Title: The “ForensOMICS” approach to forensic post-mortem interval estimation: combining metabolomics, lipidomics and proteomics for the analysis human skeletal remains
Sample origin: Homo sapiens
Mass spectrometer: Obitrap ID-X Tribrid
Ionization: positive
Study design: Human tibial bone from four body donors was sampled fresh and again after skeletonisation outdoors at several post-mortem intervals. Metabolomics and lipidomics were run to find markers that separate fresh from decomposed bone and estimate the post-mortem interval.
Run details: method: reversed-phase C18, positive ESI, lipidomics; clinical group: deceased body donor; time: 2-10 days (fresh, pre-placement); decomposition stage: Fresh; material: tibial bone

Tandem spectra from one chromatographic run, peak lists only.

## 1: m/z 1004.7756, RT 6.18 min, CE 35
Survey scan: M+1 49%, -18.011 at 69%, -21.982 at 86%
905.6719:100 820.9607:80 799.8002:76 421.2534:83 391.0865:82 369.8045:68 237.9423:82 223.9144:75 180.0493:79 167.8968:69 115.8609:54

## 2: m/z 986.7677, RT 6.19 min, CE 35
968.7210:75 960.6928:28 898.6485:100 725.4401:27 704.4952:21 654.2048:29 627.4614:23 607.0095:21 599.5036:31 325.9807:24 221.9447:19 152.8236:19 147.0949:18 109.1016:19

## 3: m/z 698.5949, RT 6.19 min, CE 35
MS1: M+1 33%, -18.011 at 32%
671.4282:50 635.4819:64 580.6346:58 512.5573:53 493.3924:89 311.2964:100 290.7292:55 259.1722:70 224.1789:47 181.2330:78 130.9020:53 89.0604:62

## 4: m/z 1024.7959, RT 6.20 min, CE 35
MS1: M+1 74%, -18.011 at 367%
520.5098:34 514.4584:36 483.0424:40 465.3348:38 457.1930:39 352.3134:37 345.2773:33 285.2752:30 284.8980:35 264.2690:100 216.7977:32 216.2078:35 146.0107:32 145.9399:28

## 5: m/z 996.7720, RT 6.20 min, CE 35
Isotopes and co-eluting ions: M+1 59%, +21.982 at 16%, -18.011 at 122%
802.3839:49 801.0261:45 611.4736:44 514.3927:49 501.8579:47 493.3900:42 293.2116:42 261.2210:66 227.2014:40 135.1172:43 131.0857:41 109.1012:100 107.0856:47 105.0700:42

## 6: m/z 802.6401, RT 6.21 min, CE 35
784.5790:24 714.5010:100 637.4679:22 489.4099:9 467.3754:20 458.2617:9 441.2871:20 405.2381:9 399.2397:21 381.8456:8 381.2293:17 283.2641:18 227.1282:11 184.0737:53

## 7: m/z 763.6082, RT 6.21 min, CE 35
603.1287:61 538.5474:50 483.3690:100 111.0093:38 106.1375:30 89.0598:40

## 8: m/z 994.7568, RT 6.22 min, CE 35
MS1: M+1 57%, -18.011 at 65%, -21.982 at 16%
994.7468:100 696.7600:30 601.5160:27 553.7378:33 493.3915:35 491.3749:31 489.3612:31 339.2899:39 286.3557:33 277.2152:50 177.1275:34 121.1014:34 109.1015:37 107.0855:32

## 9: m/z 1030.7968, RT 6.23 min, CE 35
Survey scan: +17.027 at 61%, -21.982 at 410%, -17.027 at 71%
567.1542:97 455.7289:100 225.1551:87 183.9220:77 174.1059:77 114.0393:55 107.1092:53

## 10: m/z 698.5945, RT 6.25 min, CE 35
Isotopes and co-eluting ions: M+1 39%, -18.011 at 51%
493.3910:100 490.4626:48 487.9582:46 330.9953:47 311.2966:96 271.2930:57 95.8838:50 89.0602:73 82.9288:37

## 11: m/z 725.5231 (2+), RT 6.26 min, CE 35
1213.8798:11 1212.8738:12 717.5102:9 666.4841:20 542.4907:21 385.3693:12 341.3426:19 283.1763:9 221.1387:29 199.1256:21 177.1123:56 173.4644:37 173.4549:21 133.0860:100

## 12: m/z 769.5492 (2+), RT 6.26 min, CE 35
1049.6482:12 769.5529:36 761.5361:20 397.2455:11 385.3688:11 341.3428:14 309.1913:10 283.1756:11 221.1387:28 199.1257:17 177.1125:44 173.4649:28 173.4552:20 133.0860:100

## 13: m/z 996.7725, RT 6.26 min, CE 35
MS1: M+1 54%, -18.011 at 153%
922.8500:47 615.5009:59 544.0554:50 542.9489:43 293.2112:53 277.2170:100 261.2220:78 210.1273:42 149.1326:44 143.0492:34 135.1165:39 123.1171:44 121.1015:36 107.0856:50

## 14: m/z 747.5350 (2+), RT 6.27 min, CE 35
1178.3496:14 935.0374:12 749.5387:18 749.0367:16 743.4232:13 740.0311:14 731.5430:13 412.8552:12 291.7842:12 221.1392:17 177.1123:27 173.4661:46 173.4566:100 133.0860:70

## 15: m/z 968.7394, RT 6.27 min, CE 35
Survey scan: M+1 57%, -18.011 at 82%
968.7250:100 740.3290:5 611.4633:6 467.3741:7 277.2169:6 261.2208:7 237.7925:4 212.1812:4 205.0364:5 159.8316:4 151.1124:6 133.0860:7 109.1012:6 107.0856:5

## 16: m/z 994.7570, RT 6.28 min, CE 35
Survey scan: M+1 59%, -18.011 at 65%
994.7469:100 918.5848:49 829.8748:47 722.8551:49 652.1371:51 615.4998:63 601.5146:46 599.5034:53 493.3919:76 491.3740:57 339.2893:66 277.2157:76 275.2007:54 109.1012:55

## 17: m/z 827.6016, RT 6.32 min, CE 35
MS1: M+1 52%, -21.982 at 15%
827.6011:96 809.5905:37 739.5136:100 687.4825:6 673.4125:5 658.4825:5 587.3902:8 574.3860:9 567.4003:7 545.3464:6 515.3731:10 514.5082:5 232.0866:4 184.0735:22

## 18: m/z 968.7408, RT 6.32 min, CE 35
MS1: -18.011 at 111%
808.3917:74 525.0590:71 483.3158:65 364.7533:64 298.3604:64 277.2162:100 275.2023:73 133.0860:66 131.0074:44 121.1015:65 117.8735:46 116.0928:39 109.1011:47

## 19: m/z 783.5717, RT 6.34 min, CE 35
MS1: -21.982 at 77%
783.5760:100 639.6444:9 569.3874:8 535.5793:10 455.7620:9 443.3833:8 396.1803:8 387.0903:7 340.7480:8 317.2067:9 311.2303:8 294.1728:9 237.8378:7 89.0596:10

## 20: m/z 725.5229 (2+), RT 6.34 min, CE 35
916.5679:13 717.0074:12 667.4830:10 666.4848:41 543.4951:10 542.4910:61 341.3416:10 229.6521:10 221.1387:24 199.1255:18 177.1123:42 173.4672:16 173.4578:100 133.0860:84

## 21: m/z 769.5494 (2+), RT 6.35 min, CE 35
1048.6469:8 960.5927:7 769.5543:11 761.5368:10 385.3686:11 341.3416:12 309.1913:9 273.6787:7 221.1389:20 199.1257:11 177.1124:47 173.4589:29 147.3584:14 133.0860:100

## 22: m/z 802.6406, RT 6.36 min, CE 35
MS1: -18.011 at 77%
784.5815:93 714.5023:67 706.9922:65 644.5071:70 637.4679:88 493.9631:71 467.3742:100 441.2864:91 381.2279:80 283.2638:89 257.0585:66 249.0078:65 227.1275:83 109.1012:84

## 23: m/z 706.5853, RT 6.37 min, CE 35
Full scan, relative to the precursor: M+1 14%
706.5923:4 187.0826:3 186.0795:20 185.0784:28 184.0750:100 125.0008:9 87.1004:3 86.0971:11

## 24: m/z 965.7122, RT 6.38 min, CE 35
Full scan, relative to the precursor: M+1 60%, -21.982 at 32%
965.7072:100 902.7780:7 894.7274:10 877.6179:19 725.5580:8 711.9543:6 698.1066:6 664.9294:6 642.5721:7 590.4875:7 343.8569:6 332.0411:6 277.2169:8 133.0861:12

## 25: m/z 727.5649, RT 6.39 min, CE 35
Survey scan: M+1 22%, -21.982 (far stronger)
727.5704:100 668.4966:96 667.4937:16 544.5027:53 543.4996:21 542.4962:9 504.5101:3 146.9830:14 89.0604:3 87.1004:4 86.0971:13

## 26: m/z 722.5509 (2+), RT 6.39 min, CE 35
866.5170:17 865.5139:39 722.5493:100 693.5139:25 693.0122:17 682.4489:22 521.5137:9 520.5097:29 503.5030:18 502.4995:49 462.7989:10 280.2640:24 264.2692:15 184.0736:27

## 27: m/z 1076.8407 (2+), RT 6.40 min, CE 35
1430.1401:2 1429.1288:14 1428.1245:18 727.5642:3 726.5615:39 725.5579:100 667.4880:21 666.4846:62 543.4946:22 542.4918:72 502.4993:3 173.4593:14

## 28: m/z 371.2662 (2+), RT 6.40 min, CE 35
540.4467:15 418.2043:13 371.2663:100 362.7628:16 362.2602:74 264.2690:30 240.0311:14 216.9786:9 198.9682:44 180.9578:12 173.4633:40 173.4539:11 147.0654:9 138.5297:10

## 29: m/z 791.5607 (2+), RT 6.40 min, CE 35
861.4700:2 725.5581:100 666.4848:51 542.4919:57 502.4980:2 173.4644:4 173.4548:2 147.3565:3 146.9818:5

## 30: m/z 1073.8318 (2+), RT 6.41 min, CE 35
1073.8320:100 865.5147:36 723.0519:27 722.5496:47 693.0118:8 682.4495:11 652.4387:9 520.5095:18 502.4996:32 462.7999:11 280.2640:13 264.2689:8 184.0735:6 173.4606:30

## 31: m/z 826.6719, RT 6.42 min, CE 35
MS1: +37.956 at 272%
702.7535:87 599.5093:78 591.4953:93 566.9737:100 166.9060:77 149.0329:71 148.9485:62 135.0041:63 105.0307:59 97.1011:50

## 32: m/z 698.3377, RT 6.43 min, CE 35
614.2515:59 311.2982:60 246.7836:58 225.8169:58 190.1163:59 89.0604:100

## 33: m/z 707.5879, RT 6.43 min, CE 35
707.5937:5 188.0845:3 187.0827:16 186.0794:53 185.0784:49 184.0749:100 127.0050:4 125.0008:8 87.1004:5 86.0970:13

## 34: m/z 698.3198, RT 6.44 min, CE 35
680.9077:78 587.2011:74 571.5449:70 561.6458:70 552.6238:75 453.3932:58 328.1971:78 311.2975:74 203.0774:69 196.0255:66 134.0523:67 131.9822:86 89.0604:100

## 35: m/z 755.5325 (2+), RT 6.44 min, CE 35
788.5317:45 787.5283:100 726.5620:28 725.5580:50 682.4486:12 667.4879:21 666.4849:41 652.4401:12 543.4959:15 542.4919:43 445.2244:11 444.2199:47 198.9681:16 173.4637:15

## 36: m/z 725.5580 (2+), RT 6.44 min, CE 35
725.5579:100 666.4847:71 542.4916:96 520.5098:2 502.4997:4 173.4601:5 146.9818:10

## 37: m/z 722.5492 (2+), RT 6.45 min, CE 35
865.5132:20 806.4402:6 722.5485:100 693.5132:6 693.0121:19 682.4489:10 652.4384:8 520.5098:14 502.4996:24 462.7990:5 280.2643:14 264.2690:7 184.0738:32 173.4554:5

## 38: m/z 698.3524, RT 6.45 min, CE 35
562.2219:88 273.9490:91 216.9650:83 158.8319:75 109.8656:79 89.0603:100

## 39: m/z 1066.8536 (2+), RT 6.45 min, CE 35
1430.1339:14 1429.1348:22 1428.1263:9 1066.8405:6 726.5637:35 725.5604:43 704.5819:14 703.5805:14 667.4894:16 666.4866:34 543.4969:18 542.4935:34 184.0738:100 173.4578:13

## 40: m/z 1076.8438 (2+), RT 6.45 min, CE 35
1430.1309:2 1429.1276:15 1428.1259:17 727.5652:3 726.5616:36 725.5580:100 667.4878:22 666.4847:63 543.4951:21 542.4918:66 520.5119:2 502.5001:2 173.4634:9 173.4539:3

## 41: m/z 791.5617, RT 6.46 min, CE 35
725.5586:100 666.4851:41 542.4919:63 502.5011:3 146.9816:13 89.0596:3 86.0962:5

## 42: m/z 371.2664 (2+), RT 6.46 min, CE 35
540.4481:9 371.2660:100 362.7631:9 362.2601:67 268.2639:8 264.2689:26 243.6367:8 240.0310:9 198.9681:34 180.9574:9 173.4579:20 147.3593:10 147.0653:8 138.5296:12

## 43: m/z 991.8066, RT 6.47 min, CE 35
925.2023:40 764.3661:40 616.5036:100 615.4980:53 572.6994:50 542.4918:46 524.3118:39 436.1310:38 378.7253:45 374.8735:40 373.2361:45 357.3394:40 234.8023:37 212.1809:35

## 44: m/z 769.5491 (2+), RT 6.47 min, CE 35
1257.9030:12 1168.8475:10 1136.7013:11 917.5673:12 769.5521:21 761.5368:18 341.3434:21 283.1762:12 221.1389:17 207.6396:10 199.1256:10 177.1127:53 173.4626:92 133.0863:100

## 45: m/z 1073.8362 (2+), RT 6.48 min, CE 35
1073.8295:100 866.5204:28 865.5162:57 814.0864:18 725.5576:14 723.5507:24 723.0524:64 722.5492:83 682.4481:14 520.5099:27 502.4996:56 280.2643:29 184.0737:19 173.4605:78

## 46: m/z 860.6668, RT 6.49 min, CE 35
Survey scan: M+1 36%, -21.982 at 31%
844.6168:23 759.8161:8 726.5612:45 667.4876:27 543.4959:25 542.4920:9 520.5104:40 502.5020:9 432.8383:7 282.2794:12 264.2691:100 252.2695:20 146.9819:8 133.0860:8

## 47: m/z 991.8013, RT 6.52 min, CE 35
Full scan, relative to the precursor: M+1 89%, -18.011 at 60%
809.5067:32 628.4663:46 616.5026:97 615.4987:62 546.3865:27 545.3851:29 542.4933:39 494.3959:27 488.6757:23 347.0093:24 283.8640:24 278.2203:45 277.2166:100 274.1504:23

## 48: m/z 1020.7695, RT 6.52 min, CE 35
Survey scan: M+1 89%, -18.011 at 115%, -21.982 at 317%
958.7491:87 924.3151:75 746.7184:79 459.8346:71 455.3537:100 446.8166:77 376.0169:75 277.2164:74 229.1706:62 208.1207:65 152.1574:56 146.0027:57 136.0423:55 125.0441:55

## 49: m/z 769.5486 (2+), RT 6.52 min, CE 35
1168.8477:14 1048.6492:15 718.1150:12 341.3423:27 221.1389:31 180.0329:12 177.1125:55 175.0968:14 173.4601:82 147.3636:24 147.3537:33 147.3435:14 133.0860:100 131.0703:13

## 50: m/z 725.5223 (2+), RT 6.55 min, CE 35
1168.8370:9 717.0098:9 667.4887:10 666.4849:74 624.3897:14 543.4961:15 542.4917:100 353.2178:9 341.3422:9 221.1389:18 177.1125:37 173.4618:58 146.9818:9 133.0860:56

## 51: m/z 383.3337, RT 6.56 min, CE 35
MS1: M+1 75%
383.3325:100 340.1809:9 269.2131:8 241.3060:8 184.7915:8 140.1331:10 140.0402:8 81.0700:23

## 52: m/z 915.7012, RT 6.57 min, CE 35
609.4363:100 414.7433:81 239.8150:69 220.7595:83 218.8347:69 180.7791:71 174.1436:82 142.1214:54 135.1683:56 103.0966:48

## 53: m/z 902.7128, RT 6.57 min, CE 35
877.9949:37 791.9061:34 728.9134:35 560.2819:36 508.6512:35 502.7460:33 327.6522:36 305.2330:30 242.7472:32 189.9040:26 177.1118:42 143.9800:27 133.0860:100 106.8905:22

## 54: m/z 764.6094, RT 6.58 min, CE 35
507.7813:24 421.2173:29 312.7363:26 301.0583:28 283.2636:100 252.7713:28 243.0605:29 227.2009:67 201.2289:21 200.8329:21 193.0512:22 182.9112:25 140.8159:20 89.0597:22

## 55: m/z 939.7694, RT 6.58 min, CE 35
921.6802:37 851.6035:100 683.4534:29 627.4634:13 619.5956:10 525.6747:11 490.3743:10 474.2463:11 427.6885:11 400.0897:9 342.0736:10 335.2192:17 280.2267:10 191.0691:9

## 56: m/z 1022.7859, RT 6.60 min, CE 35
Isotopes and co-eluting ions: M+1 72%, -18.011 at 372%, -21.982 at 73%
493.3906:100 482.0609:51 431.1206:48 377.6545:45 339.2897:67 309.1861:42 277.2166:75 245.2572:39 215.1267:37 200.9336:35 164.1877:36 156.1297:36 134.0417:43 114.8876:29

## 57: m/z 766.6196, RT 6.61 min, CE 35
600.0518:61 563.6010:62 510.1354:59 287.2590:52 227.2011:70 188.9187:49 184.0737:100 145.1401:47 132.1556:38 109.1016:51 89.0597:34

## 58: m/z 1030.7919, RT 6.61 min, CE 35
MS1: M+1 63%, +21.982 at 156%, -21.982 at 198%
1030.7938:100 557.5178:94 532.0064:93 454.9405:92 385.3112:91 323.9156:90 315.1126:84 212.9762:75 212.1462:74 182.8339:87 169.1150:70 127.0473:52 106.8952:46 101.0671:51

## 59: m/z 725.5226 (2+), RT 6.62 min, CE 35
1124.8203:11 1092.9464:10 717.5110:13 666.4868:20 624.3904:13 542.4924:28 341.3438:19 309.1912:10 229.6523:13 221.1388:35 177.1126:44 173.4643:67 173.4548:32 133.0860:100

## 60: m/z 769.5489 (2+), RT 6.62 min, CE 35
1300.9299:15 1004.6265:13 769.5510:19 518.6122:13 341.3423:14 221.1385:26 177.1124:44 173.4654:21 173.4564:47 147.3749:15 147.3648:20 147.3556:30 134.0894:14 133.0861:100

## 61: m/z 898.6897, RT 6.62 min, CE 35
898.6891:100 493.3897:41 275.2821:21 267.0681:21 167.1165:22 163.2000:20 111.9276:15 109.9686:14 93.9257:12

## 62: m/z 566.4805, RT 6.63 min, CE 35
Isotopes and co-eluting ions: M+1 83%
334.3043:43 311.2961:72 308.0227:48 279.0579:46 207.2190:43 125.0104:47 94.0168:47 89.0599:100

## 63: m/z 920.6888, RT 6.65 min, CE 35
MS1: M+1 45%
611.4659:60 524.2206:68 486.3533:56 449.7823:64 358.2879:51 139.9059:47 133.0861:100

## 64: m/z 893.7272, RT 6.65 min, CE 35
621.8317:96 534.4261:100 455.9126:93 404.7665:93 287.2374:98 275.2372:92 253.8864:97 227.2425:86 135.1173:77 133.0862:79 122.9158:63 109.1014:73

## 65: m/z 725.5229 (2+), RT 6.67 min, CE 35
1168.8445:8 1036.7698:10 666.4847:17 542.4954:11 341.3422:18 309.1913:10 221.1387:35 199.1253:13 177.1124:51 173.4636:47 173.4539:18 161.1173:11 133.0860:100 131.0706:11

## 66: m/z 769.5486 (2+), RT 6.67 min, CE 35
1257.9070:12 960.5959:12 769.5480:29 761.5343:20 761.0344:18 385.3694:10 353.2191:12 341.3428:20 265.1648:14 243.1525:14 221.1389:28 177.1124:61 173.4586:56 133.0860:100

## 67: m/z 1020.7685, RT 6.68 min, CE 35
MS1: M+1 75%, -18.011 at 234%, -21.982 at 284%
1020.7675:100 631.4926:52 530.3259:46 493.3883:57 316.9405:42 313.2746:36 293.2114:71 277.2171:47 267.2834:36 267.2667:39 238.9025:38 227.8943:39 133.0858:38 109.1012:53

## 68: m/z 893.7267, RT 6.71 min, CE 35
805.5625:100 722.6276:85 406.8565:76 396.2557:80 380.0649:72 351.3455:76 272.8303:74 227.1574:71 191.8407:73 144.0261:66 95.9643:51 94.8916:49

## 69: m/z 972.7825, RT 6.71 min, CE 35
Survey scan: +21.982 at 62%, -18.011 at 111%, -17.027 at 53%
891.7069:100 873.6982:35 631.4859:31 629.4740:31 627.4698:29 615.5007:39 613.4859:26 591.4963:24 516.7188:24 467.3724:23 377.2065:25 297.3406:22 277.2172:36 174.0859:24

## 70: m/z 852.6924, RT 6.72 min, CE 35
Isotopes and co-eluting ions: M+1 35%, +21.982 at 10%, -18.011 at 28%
852.6929:43 833.0665:23 771.6118:37 617.5134:26 509.3844:38 507.3664:25 493.3900:100 453.9551:26 279.2319:24 263.2373:26 229.2823:19 227.1280:42 166.9299:20 147.0710:20

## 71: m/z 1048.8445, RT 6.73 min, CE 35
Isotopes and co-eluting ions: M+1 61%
1038.3408:82 897.9882:100 729.6434:82 615.5006:97 551.1315:92 541.8192:87 464.9046:77 420.9695:79 142.1520:63 133.0860:59 109.9499:51 105.0699:54

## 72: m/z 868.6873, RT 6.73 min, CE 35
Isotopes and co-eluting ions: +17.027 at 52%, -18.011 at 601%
844.4817:62 826.6893:50 780.5449:100 618.7767:47 507.3657:47 457.2216:54 441.3004:44 320.8560:48 243.2682:51 227.1280:51 224.8333:49 141.9104:33 134.1324:33 95.0856:35

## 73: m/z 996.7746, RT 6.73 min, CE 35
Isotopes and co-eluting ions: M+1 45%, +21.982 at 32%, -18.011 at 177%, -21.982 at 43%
996.7715:100 979.2697:78 976.6697:76 950.7552:75 521.8839:71 497.3331:72 385.0895:67 248.2811:64 154.8711:53 151.1120:54 147.0445:56 121.1008:64 109.1011:65 105.0699:90

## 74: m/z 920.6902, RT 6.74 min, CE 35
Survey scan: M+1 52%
655.3106:82 638.8632:65 405.9047:73 258.1641:62 177.1124:100 155.1167:71 133.0861:94 118.8808:57 103.8620:46

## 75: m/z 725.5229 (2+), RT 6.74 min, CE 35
1300.9169:10 1212.8845:10 1125.8322:11 1004.6172:11 725.5212:17 717.5094:16 717.0117:18 385.3688:17 341.3425:12 221.1384:14 199.1259:13 177.1124:43 173.4602:100 133.0861:84

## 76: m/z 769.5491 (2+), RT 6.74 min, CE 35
1301.9354:13 1300.9341:12 1004.6207:12 769.5489:30 341.3438:16 221.1390:31 199.1254:19 177.1125:45 173.4658:24 173.4562:34 147.3625:21 147.3536:12 133.0860:100 131.0704:13

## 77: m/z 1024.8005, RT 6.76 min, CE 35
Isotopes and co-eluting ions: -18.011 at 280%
836.7611:93 782.9365:82 668.1666:100 641.3049:77 601.5217:92 553.5670:97 416.4172:84 135.1169:63 126.1506:57 109.1013:75 109.0322:49 108.0132:51

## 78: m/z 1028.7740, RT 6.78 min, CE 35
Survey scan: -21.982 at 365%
1028.7792:100 161.0636:11 131.0864:8 125.9915:7 121.1015:7 112.9036:9 107.0851:7 103.9897:7

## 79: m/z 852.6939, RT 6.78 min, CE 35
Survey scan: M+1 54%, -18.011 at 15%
852.7029:83 771.6205:51 617.5125:73 601.5211:100 539.7277:48 517.3900:76 512.2050:49 509.3843:74 507.3653:74 493.3907:86 351.9755:48 227.1279:69 107.0857:48 95.0855:49

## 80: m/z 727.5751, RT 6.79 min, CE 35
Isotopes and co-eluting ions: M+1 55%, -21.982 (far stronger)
727.5795:100 668.5058:92 544.5115:45 522.5303:9 504.5205:3 146.9830:27 133.0868:2 89.0604:4 86.0970:13

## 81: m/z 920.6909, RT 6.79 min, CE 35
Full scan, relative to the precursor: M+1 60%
727.5727:100 667.4576:55 530.5845:63 159.1715:39 133.0861:80 95.0856:39

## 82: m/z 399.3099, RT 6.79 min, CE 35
399.3093:100 389.2171:8 296.2949:16 144.0544:9 113.0811:8 90.0960:9

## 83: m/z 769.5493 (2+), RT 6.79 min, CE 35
1345.9551:7 916.5690:11 769.5455:14 761.5341:8 385.3688:12 341.3426:18 309.1918:10 243.1521:10 221.1387:31 199.1256:14 177.1124:53 173.4599:46 133.0860:100 131.0703:10

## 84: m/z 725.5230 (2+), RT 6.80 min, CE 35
1257.9039:11 1213.8850:10 385.3699:12 341.3424:12 283.1757:12 229.6522:12 221.6403:10 221.1388:33 199.1255:11 177.1125:54 173.4588:35 147.3563:16 134.0895:12 133.0860:100

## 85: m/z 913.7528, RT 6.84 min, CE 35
782.3516:93 550.6520:100 328.0409:71 229.2790:81 172.1753:72 117.1440:47 104.1072:45 104.0856:55 104.0116:52 98.0919:39 95.0856:79

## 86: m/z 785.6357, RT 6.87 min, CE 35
727.5755:4 494.3945:4 493.3915:4 383.2435:2 185.0771:12 184.0737:100 124.9999:9 86.0964:6

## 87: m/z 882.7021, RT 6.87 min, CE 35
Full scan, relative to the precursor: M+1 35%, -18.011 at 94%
831.8923:53 771.6182:59 663.4809:57 493.3922:73 467.0859:47 281.8756:48 227.2015:100 201.2047:45 147.8526:44 122.0758:31 112.0599:30 97.1016:27

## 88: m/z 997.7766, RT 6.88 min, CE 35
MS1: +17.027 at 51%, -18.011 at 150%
587.2413:86 404.1360:86 369.6686:76 290.1458:82 284.9053:86 278.3199:73 262.0142:100 142.1589:63 133.0861:95 124.0111:61 121.8793:70 117.0026:57 98.9889:52

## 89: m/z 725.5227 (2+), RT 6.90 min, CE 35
1126.8425:14 727.5732:100 668.4999:66 616.7877:16 544.5081:44 341.3446:15 221.1385:21 177.1124:52 173.4619:81 147.3752:16 147.3650:23 147.3549:32 134.0892:17 133.0859:80

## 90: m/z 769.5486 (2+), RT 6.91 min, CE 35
1344.9556:13 769.5500:27 761.5346:18 385.3695:18 341.3436:17 283.1760:10 221.1388:28 199.1261:14 177.1124:58 173.4652:33 173.4555:33 134.0896:10 133.0860:100 131.0703:10

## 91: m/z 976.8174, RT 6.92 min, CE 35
894.7330:62 886.8996:52 875.7377:56 698.7517:59 698.1135:58 681.2276:54 615.4963:100 556.7774:51 434.6885:61 383.4284:59 277.2166:81 246.0450:53 135.1173:58 131.0854:71
